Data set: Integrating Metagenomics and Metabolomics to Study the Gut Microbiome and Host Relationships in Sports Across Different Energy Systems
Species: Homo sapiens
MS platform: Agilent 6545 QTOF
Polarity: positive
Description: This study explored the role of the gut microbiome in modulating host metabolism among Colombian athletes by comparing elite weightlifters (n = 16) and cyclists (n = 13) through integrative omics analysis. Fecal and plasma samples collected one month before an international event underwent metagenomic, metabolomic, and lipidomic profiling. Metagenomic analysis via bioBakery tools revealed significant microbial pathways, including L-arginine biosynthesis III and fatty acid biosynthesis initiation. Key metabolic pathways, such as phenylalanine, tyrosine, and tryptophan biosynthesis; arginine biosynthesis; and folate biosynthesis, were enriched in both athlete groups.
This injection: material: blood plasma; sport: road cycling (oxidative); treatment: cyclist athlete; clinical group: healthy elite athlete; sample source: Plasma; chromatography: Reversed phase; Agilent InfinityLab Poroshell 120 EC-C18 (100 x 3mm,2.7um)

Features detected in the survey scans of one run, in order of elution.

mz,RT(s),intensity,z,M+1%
361.273,639,2.3e3,-,-
281.052,640,1.0e4,-,-
225.043,640,8.4e3,-,-
396.311,640,3.8e3,1,32
297.082,640,3.2e3,-,-
207.032,640,2.3e3,-,-
282.051,640,2.2e3,-,-
209.010,640,1.9e3,-,-
226.043,640,1.5e3,-,-
422.327,642,5.1e3,-,-
416.316,642,1.9e3,-,-
105.034,643,2.4e3,-,-
544.340,643,1.4e3,-,-
67.999,643,1.3e3,-,-
70.942,644,1.8e3,-,-
314.306,645,7.0e3,1,28
296.295,645,4.6e3,-,-
412.322,645,3.0e3,1,27
286.310,645,1.4e3,-,-
339.346,646,1.4e3,-,-
442.353,647,4.9e3,1,28
257.226,647,1.8e3,-,-
418.307,649,4.8e3,1,31
579.293,651,6.9e3,1,40
295.227,651,4.7e3,1,22
277.216,651,2.7e3,-,-
269.118,652,3.9e3,-,-
242.285,652,1.8e3,-,-
609.229,653,6.0e3,1,45
385.274,653,5.9e3,1,32
658.291,653,3.5e3,-,-
687.244,653,2.7e3,1,43
640.284,653,2.6e3,-,-
200.202,653,2.2e3,-,-
258.110,653,2.2e3,-,-
612.234,653,1.5e3,-,-
502.329,654,8.8e3,-,-
562.309,654,8.1e3,1,34
1092.585,654,7.6e3,1,60
98.984,654,7.2e3,-,-
